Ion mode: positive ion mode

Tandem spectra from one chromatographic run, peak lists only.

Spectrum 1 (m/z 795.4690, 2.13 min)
STRONG: 70.0692, 115.0907, 136.0798, 140.1124, 185.1348, 226.1251
WEAK: 84.0492, 86.1015, 102.0588, 137.0875, 152.1101, 186.1378, 190.1237, 198.1301, 209.1275, 233.1337, 246.1309, 247.1121, 249.1696, 265.2521, 282.2860, 296.1693, 346.2127, 389.1752, 414.2250, 509.2853, 560.4348, 578.4371, 579.3975, 579.4344, 620.3298, 623.3884, 671.3127, 728.4139, 730.5306

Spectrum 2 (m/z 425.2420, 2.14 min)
STRONG: 81.0715, 185.0766, 259.1008, 347.8230, 407.2253, 425.2456
WEAK: 84.0805, 115.0608, 117.0756, 119.0921, 134.0662, 137.0659, 149.0635, 156.1393, 163.0383, 163.0945, 167.0619, 176.0860, 186.1004, 189.1627, 195.0635, 196.0863, 204.0698, 211.0386, 217.1243, 218.0953, 222.1017, 241.0921, 246.1267, 257.1255, 285.1876, 288.9811, 296.8028, 321.2233, 346.8307, 367.8399

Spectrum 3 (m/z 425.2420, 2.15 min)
STRONG: 149.0574, 259.1003, 260.0951, 347.8253, 407.2349, 425.2380
WEAK: 109.0684, 112.0788, 112.1127, 125.0387, 126.0936, 134.0757, 136.1051, 137.0729, 147.0778, 154.0977, 159.1140, 167.0736, 183.0991, 195.0634, 197.1016, 201.0500, 205.1225, 205.1333, 205.1388, 213.0943, 238.9929, 246.1280, 247.0650, 248.9568, 249.1318, 259.1367, 305.0887, 324.3306, 325.2336, 363.2213

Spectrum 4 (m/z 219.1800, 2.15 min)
STRONG: 77.0436, 91.0582, 103.0580, 105.0749, 107.0920, 115.0602, 117.0735, 118.9235, 119.0894, 121.1055, 129.0715, 130.0796, 131.0894, 133.1042, 135.1168, 145.1033, 152.0676, 161.1027, 173.1010, 188.1250, 203.1476, 204.1464, 219.1839
WEAK: 65.0394, 93.0719, 104.0655, 116.0662, 120.0440, 128.0744, 141.0733, 146.1081, 174.1034, 178.0791, 187.1234, 202.0827, 205.0679

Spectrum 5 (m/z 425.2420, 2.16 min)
STRONG: 85.0856, 95.0905, 259.0996, 273.0811, 282.8139, 425.2439
WEAK: 67.0564, 86.1014, 134.0587, 139.0775, 158.0862, 163.0406, 167.9944, 182.9878, 188.1240, 191.1844, 204.9535, 210.8850, 223.0954, 231.0643, 245.1183, 246.9982, 249.0287, 260.1176, 265.1301, 297.8776, 305.0825, 313.1033, 314.1859, 349.8120, 363.3151, 367.8177, 369.8405, 407.2396, 409.0964, 417.2640

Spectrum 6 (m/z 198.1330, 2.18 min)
STRONG: 91.0586, 138.9574
WEAK: 72.9406, 85.0934, 89.0414, 92.0647, 106.0671, 115.0634, 115.0773, 116.0630, 120.9373, 126.1029, 127.0643, 128.0689, 144.0891, 153.0715, 155.0856, 156.0931, 156.9669, 163.0562, 165.0749, 168.0739

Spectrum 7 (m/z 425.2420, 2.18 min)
STRONG: 95.0911, 167.0675, 216.0623, 237.0412, 259.1006, 305.0820, 407.2297, 425.2369
WEAK: 69.0729, 93.0751, 97.0999, 110.0773, 112.0866, 128.0647, 135.0957, 140.9764, 144.0778, 162.0967, 171.0790, 184.1219, 210.0036, 234.8907, 235.0060, 237.0158, 239.1315, 241.0942, 242.1349, 244.0748, 249.0174, 251.0421, 259.1253, 263.2197, 282.0881, 350.8266, 363.9769, 408.2174

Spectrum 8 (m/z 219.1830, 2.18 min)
STRONG: 77.0420, 91.0579, 93.0737, 105.0734, 117.0748, 119.0906, 121.1066, 129.0753, 133.1037, 145.1063, 147.0867, 161.1374, 187.1184, 203.1498, 219.1828
WEAK: 79.0583, 81.0723, 107.0882, 115.0569, 116.0668, 121.0684, 127.0584, 128.0677, 131.0905, 134.1100, 135.1215, 141.0756, 142.0811, 143.0916, 147.1199, 155.0905, 156.1031, 161.1005, 173.1053, 188.1304, 189.1304

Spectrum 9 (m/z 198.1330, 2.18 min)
STRONG: 72.9396, 91.0578, 130.0729, 138.9556
WEAK: 65.0445, 65.0524, 70.0667, 71.0742, 71.9344, 71.9882, 74.9452, 79.0608, 89.9415, 96.0472, 96.9661, 106.9962, 113.9702, 115.0588, 116.0606, 120.9606, 142.0836, 143.0710, 145.0497, 149.1137, 151.0627, 152.0749, 155.0668, 155.0829, 156.9613, 156.9728, 165.0788, 167.0814, 170.0698, 179.0965, 183.0959, 184.0947

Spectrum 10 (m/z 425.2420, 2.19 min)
STRONG: 180.0838, 207.0119, 223.0054, 235.0048, 253.2122, 259.1045, 347.8274, 407.2303, 425.2430
WEAK: 84.0494, 91.0546, 95.0908, 109.1056, 120.0846, 128.0669, 130.0678, 136.0640, 139.9654, 144.0542, 149.0600, 161.0927, 168.0901, 177.1108, 180.9881, 191.1480, 199.1082, 201.1552, 205.1214, 211.0025, 224.0113, 240.9402, 245.1309, 246.1310, 263.0592, 305.0973, 323.0963

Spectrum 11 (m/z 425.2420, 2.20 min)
STRONG: 95.0898, 259.1021, 260.0977, 305.0849, 407.2202, 425.2394
WEAK: 77.0449, 91.0554, 93.0748, 107.0525, 109.0398, 114.1013, 120.0940, 124.0481, 125.1335, 136.0663, 148.0292, 154.9898, 180.9923, 182.0034, 209.9945, 211.0101, 222.2124, 225.0561, 228.1475, 237.0191, 243.0671, 254.9469, 262.2700, 302.0959, 323.1009, 330.8098, 339.1583, 347.8284, 371.2345, 408.2321

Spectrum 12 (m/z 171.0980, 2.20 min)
STRONG: 77.0427, 91.0588, 103.0582, 104.0559, 115.0569, 116.0564, 130.0698, 144.0838, 171.0970
WEAK: 89.0432, 93.0506, 102.0499, 117.0638, 117.0767, 127.0601, 128.0571, 129.0677, 143.0806, 155.0671, 169.0789

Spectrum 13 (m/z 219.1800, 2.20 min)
STRONG: 79.0571, 91.0563, 93.0731, 103.0555, 105.0750, 106.0752, 107.0901, 115.0606, 117.0743, 119.0886, 121.1049, 122.9579, 128.0643, 129.0735, 130.0796, 131.0876, 133.1043, 135.1233, 145.1067, 159.0880, 161.1021, 161.1356, 173.0991, 203.1479, 204.1535
WEAK: 77.0433, 132.1029, 134.1087, 141.0820, 142.0837, 143.0878, 155.0868, 170.1121, 187.1093, 188.1262, 203.0843

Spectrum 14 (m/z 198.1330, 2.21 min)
STRONG: 91.0563, 120.9599, 128.0650, 138.9559, 139.0401, 156.9674
WEAK: 70.0731, 70.9450, 71.9346, 74.9447, 87.0739, 89.0451, 92.0603, 92.9698, 94.0698, 100.9382, 113.9726, 115.0547, 117.9323, 120.9443, 124.9504, 127.0549, 136.0633, 139.9552, 140.9511, 143.0869, 153.0745, 154.0723, 155.0801, 155.0907, 157.9719, 158.1011, 181.0487, 181.1178, 182.0858, 183.0991

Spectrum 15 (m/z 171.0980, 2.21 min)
STRONG: 77.0421, 103.0582, 104.0547, 115.0585, 116.0549, 130.0694, 144.0840, 171.0977
WEAK: 78.0454, 89.0443, 91.0576, 93.0491, 101.0423, 102.0474, 105.0570, 117.0601, 117.0761, 127.0585, 128.0506, 129.0599, 131.0725, 143.0753, 145.0885, 148.0247, 155.0650, 156.0690, 169.0796

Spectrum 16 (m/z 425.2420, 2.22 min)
STRONG: 167.9469, 259.1012, 305.0841, 425.2411
WEAK: 105.0803, 121.0650, 154.1279, 174.1364, 177.1261, 184.1107, 209.9975, 213.0924, 223.0054, 229.0521, 231.1008, 235.0119, 237.0131, 247.1481, 260.1040, 262.8146, 286.1109, 293.0702, 305.1199, 325.3282, 326.1957, 330.8707, 334.8076, 344.1595, 345.0210, 347.8191, 348.8240, 350.8238, 365.2196, 367.2367, 382.1423, 407.2395

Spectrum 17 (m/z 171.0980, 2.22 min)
STRONG: 77.0420, 91.0569, 103.0582, 104.0545, 115.0588, 116.0577, 130.0684, 144.0845, 171.0961
WEAK: 66.0363, 89.0419, 92.0609, 93.0503, 102.0509, 117.0749, 118.0704, 127.0592, 128.0541, 129.0607, 131.0740, 142.0687, 143.0771, 155.0640, 156.0707, 169.0850

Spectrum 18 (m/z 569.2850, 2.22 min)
STRONG: 147.0462, 186.1324, 280.1086, 295.1745, 389.2201, 391.2370, 421.1618, 457.2888, 569.2885
WEAK: 93.0750, 96.0241, 105.0766, 107.0902, 140.9535, 190.1113, 199.1023, 203.0588, 243.1022, 244.1382, 271.1993, 288.8600, 307.0005, 311.1138, 321.1132, 368.1797, 379.1813, 390.0902, 390.2172, 392.2387, 407.2280, 422.1706, 441.1857, 448.2609, 456.2919, 468.3190, 481.2826

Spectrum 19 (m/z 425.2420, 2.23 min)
STRONG: 95.0451, 95.0889, 259.1019, 305.0811, 317.1981, 408.2280, 425.2361
WEAK: 65.0412, 79.0563, 105.0749, 128.0583, 141.0195, 150.0964, 151.1219, 155.0813, 158.0956, 163.0811, 205.0998, 211.0105, 219.1240, 226.1572, 233.1686, 235.0043, 237.0152, 249.0236, 251.1199, 260.1032, 263.0627, 263.1861, 281.2219, 330.8234, 348.8179, 348.8422, 349.8112, 363.2281, 392.1382

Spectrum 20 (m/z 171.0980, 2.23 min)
STRONG: 77.0426, 91.0576, 103.0589, 104.0533, 115.0585, 116.0558, 130.0706, 143.0765, 144.0862, 171.0988
WEAK: 66.0385, 71.9323, 88.9407, 89.0431, 101.0431, 102.0501, 103.0945, 103.1391, 105.0600, 117.0622, 117.0752, 126.0468, 127.0604, 128.0544, 128.0656, 131.0744, 142.0691, 145.0835, 154.0689, 155.0681, 156.0723, 169.0805

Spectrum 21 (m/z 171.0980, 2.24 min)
STRONG: 77.0422, 91.0565, 103.0574, 104.0538, 115.0580, 116.0517, 117.0617, 129.0581, 130.0672, 171.0994
WEAK: 63.0222, 78.0488, 89.0434, 90.0521, 93.0482, 96.9659, 102.0492, 117.0786, 118.0721, 127.0585, 128.0545, 128.0679, 128.1295, 129.0812, 130.9618, 131.0642, 142.0806, 143.0758, 143.0896, 144.0874, 154.0825, 155.1077, 156.0749, 159.1128

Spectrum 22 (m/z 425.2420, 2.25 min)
STRONG: 91.0581, 95.0904, 207.0112, 208.9851, 211.0031, 249.0206, 259.1064, 305.0835, 425.2408
WEAK: 71.0776, 110.0707, 130.0754, 144.1005, 149.0622, 156.0851, 163.0399, 163.0832, 196.9942, 209.9945, 220.0739, 223.0046, 235.0077, 236.0137, 236.1772, 237.0183, 246.1313, 256.0885, 258.1260, 262.0744, 287.0713, 291.1112, 347.8304, 382.1496, 407.2317, 408.2325, 410.1427

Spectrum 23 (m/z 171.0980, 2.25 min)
STRONG: 77.0408, 89.0431, 91.0579, 103.0584, 104.0523, 115.0588, 116.0452, 116.0628, 130.0714, 143.0775, 144.0854, 171.0956
WEAK: 59.9937, 65.0404, 72.9384, 78.0447, 83.9763, 90.0504, 92.0609, 93.0483, 99.9144, 117.0754, 119.0857, 127.0584, 129.0630, 130.0833, 131.0998, 142.0720, 143.0945, 152.0623, 153.0764, 155.0679, 155.0771, 155.0907, 156.0677, 169.0821

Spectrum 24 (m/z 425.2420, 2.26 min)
STRONG: 259.1018, 305.0835, 425.2405
WEAK: 129.0737, 149.0587, 167.0734, 180.9930, 207.0069, 211.0081, 218.1553, 223.0043, 231.1128, 238.0254, 245.1166, 246.1160, 246.1371, 249.0177, 249.0319, 257.1261, 259.1395, 260.0957, 260.1116, 263.0353, 277.0952, 295.1535, 298.8069, 306.0831, 311.1374, 312.1461, 313.1866, 323.0912, 336.9858, 347.8278, 389.2173, 407.2263, 408.2272

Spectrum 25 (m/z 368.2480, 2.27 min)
STRONG: 79.0585, 91.0581, 93.0724, 105.0738, 107.0875, 115.0583, 117.0736, 119.0881, 128.0659, 129.0734, 130.0798, 131.0926, 133.0659, 141.0763, 142.0815, 143.0910, 145.1070, 153.0762, 155.0918, 157.1071, 165.0734, 166.0791, 167.0909, 168.0983, 169.1056, 171.1197, 181.1078, 182.1163, 183.1243, 185.1342, 193.1047, 195.1240, 207.1202, 209.1389, 223.1508, 287.8572

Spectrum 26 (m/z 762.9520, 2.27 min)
STRONG: 70.0690, 84.0484, 102.0598, 136.0796, 140.1115, 185.1341, 552.3273
WEAK: 86.0999, 97.0957, 141.1081, 167.1189, 186.1417, 209.1006, 350.1695, 441.2400, 462.3864, 465.2266, 510.7806, 521.7902, 528.2555, 535.7809, 553.3297, 563.2944, 584.2535, 667.2568, 669.3440, 715.3839, 716.4129

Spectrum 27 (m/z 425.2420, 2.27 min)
STRONG: 259.1016, 425.2408
WEAK: 93.0752, 95.0885, 105.0753, 111.0156, 120.0589, 140.9764, 145.1143, 147.0417, 149.0620, 163.0772, 169.9812, 183.1243, 211.0086, 213.0969, 217.1221, 235.0088, 237.0287, 241.0904, 245.1225, 246.1301, 249.0197, 257.1259, 259.1382, 260.1004, 288.7284, 305.0885, 306.0994, 313.1805, 323.0973, 350.8261, 389.2182, 407.2293, 408.2448

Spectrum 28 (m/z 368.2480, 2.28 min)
STRONG: 79.0584, 91.0579, 93.0750, 95.0866, 105.0742, 115.0587, 116.0658, 117.0752, 128.0674, 129.0750, 131.0894, 141.0757, 142.0815, 143.0898, 145.1046, 153.0770, 154.0849, 155.0902, 156.0986, 157.1064, 165.0748, 167.0902, 168.0975, 169.1088, 179.0886, 181.1059, 209.1387
WEAK: 130.0786, 132.0976, 133.0681, 152.0706, 166.0806, 171.1208, 180.1012, 207.1220, 289.8485

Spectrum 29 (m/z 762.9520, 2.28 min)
STRONG: 84.0477, 86.0999, 102.0589, 136.0803, 140.1104, 183.1526, 185.1360, 296.1693, 439.2457, 522.2842, 552.3273, 572.3099, 644.3481, 715.3936
WEAK: 70.0691, 129.0714, 139.1277, 141.1157, 186.1398, 387.2112, 411.2020, 429.7015, 440.2282, 493.2822, 521.7789, 542.4749, 579.3185, 625.3842, 671.5074, 681.3409, 716.3940

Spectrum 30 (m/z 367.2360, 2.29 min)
STRONG: 77.0420, 79.0588, 81.0740, 91.0583, 95.0897, 105.0737, 115.0587, 117.0748, 119.0917, 128.0669, 129.0746, 131.0903, 141.0761, 142.0811, 143.0907, 145.1062, 153.0747, 154.0840, 155.0909, 156.0969, 157.1057, 165.0752, 166.0822, 167.0910, 169.1070, 171.1221, 179.0904, 181.1067, 183.1248, 193.1046, 195.1235, 209.1385
WEAK: 103.0582, 133.0679, 133.1058, 182.1131

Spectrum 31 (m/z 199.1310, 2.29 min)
STRONG: 91.0575, 115.0574, 121.0814, 127.0590, 128.0668, 129.0719, 130.0711, 143.0766, 156.0861, 183.0971, 184.1039, 197.1114
WEAK: 72.9413, 80.0529, 81.0526, 82.0739, 92.0625, 94.0672, 105.0571, 105.0737, 107.0666, 108.0695, 117.0714, 118.0700, 122.0801, 122.0944, 131.0750, 142.0773, 144.0880, 145.1081, 157.0906, 166.0745, 167.0693, 167.0876, 182.0946, 189.1104

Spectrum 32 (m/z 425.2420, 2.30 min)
STRONG: 259.1023, 425.2401
WEAK: 106.0677, 149.0621, 163.0406, 163.0787, 177.0897, 217.1259, 241.0872, 245.1134, 246.1288, 257.1284, 259.1387, 260.1049, 305.0804, 313.1863, 363.2360, 407.2292

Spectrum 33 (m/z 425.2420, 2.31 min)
STRONG: 259.1004, 425.2393
WEAK: 149.0612, 163.0790, 166.0860, 218.1265, 245.1200, 246.1284, 247.1346, 257.1155, 259.1383, 260.1046, 313.1869, 314.1885, 389.2150, 407.2293

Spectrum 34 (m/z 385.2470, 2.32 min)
STRONG: 79.0579, 81.0742, 91.0579, 95.0532, 95.0900, 97.1035, 105.0740, 115.0593, 117.0743, 127.0599, 128.0664, 129.0740, 130.0785, 131.0898, 141.0756, 142.0815, 143.0898, 145.1059, 153.0746, 154.0852, 155.0911, 157.1063, 165.0770, 166.0837, 167.0934, 169.1056, 178.0833, 179.0903, 181.1093
WEAK: 93.0740, 107.0877, 116.0651, 119.0902, 147.0877, 159.1257, 207.1248

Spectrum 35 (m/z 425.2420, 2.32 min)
STRONG: 259.1028, 425.2404
WEAK: 117.0703, 149.0637, 150.0649, 163.0380, 163.0799, 213.0952, 217.1258, 218.1328, 231.1412, 245.1223, 257.1194, 259.1387, 260.1102, 264.9017, 285.1892, 313.1829, 349.8073, 363.2420, 407.2274, 408.2333

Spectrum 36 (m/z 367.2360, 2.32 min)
STRONG: 79.0587, 91.0585, 93.0727, 95.0912, 105.0744, 115.0598, 116.0645, 117.0739, 119.0879, 127.0581, 128.0663, 129.0738, 130.0795, 131.0892, 133.0684, 141.0733, 142.0822, 143.0905, 145.1048, 153.0753, 154.0833, 155.0900, 156.0972, 157.1057, 165.0745, 166.0843, 167.0917, 169.1060, 171.1223, 179.0922, 181.1073, 182.1131, 183.1220, 193.1073, 195.1233
WEAK: 180.0989

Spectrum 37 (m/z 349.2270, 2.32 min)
STRONG: 79.0592, 91.0582, 93.0748, 105.0725, 115.0598, 117.0768, 128.0663, 129.0746, 131.0876, 133.1070, 141.0738, 143.0882, 153.0719, 154.0795, 155.0900, 157.1056, 165.0728, 166.0834, 167.0904, 168.0982, 169.1083, 178.0839, 179.0901, 180.0982, 181.1078, 183.1216, 193.1057, 195.1230, 196.9762, 205.1075, 206.1165, 209.1404, 221.1369, 223.1517, 233.1371, 237.1720

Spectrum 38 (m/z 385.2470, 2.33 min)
STRONG: 79.0588, 91.0584, 93.0735, 95.0903, 97.1054, 105.0738, 115.0586, 117.0748, 119.0880, 128.0666, 129.0743, 130.0791, 131.0905, 141.0754, 143.0893, 145.0714, 145.1060, 154.0808, 155.0905, 157.1075, 165.0768, 166.0836, 167.0910, 169.1067, 171.1256, 179.0942, 181.1045
WEAK: 81.0709, 107.0543, 123.0485, 132.0972, 133.1032, 142.0822, 156.0929, 178.0819, 180.0975

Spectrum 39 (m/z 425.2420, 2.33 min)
STRONG: 259.1011, 425.2382
WEAK: 125.0598, 131.0884, 147.0504, 149.0614, 163.0448, 163.0802, 224.0708, 241.0899, 245.1224, 246.1283, 249.1152, 259.1414, 313.1855, 314.1768, 371.2098, 389.2126, 407.2259, 408.2260

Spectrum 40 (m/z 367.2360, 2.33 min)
STRONG: 77.0421, 79.0572, 91.0579, 95.0895, 105.0733, 115.0594, 117.0751, 119.0526, 119.0902, 128.0677, 129.0745, 131.0889, 133.1065, 141.0745, 142.0841, 143.0915, 145.1065, 153.0735, 154.0825, 155.0914, 157.1036, 159.1171, 165.0741, 166.0816, 167.0904, 168.0976, 169.1058, 171.1205, 179.0921, 180.0956, 181.1099, 195.1206, 209.1363
WEAK: 81.0735, 103.0590, 156.0979
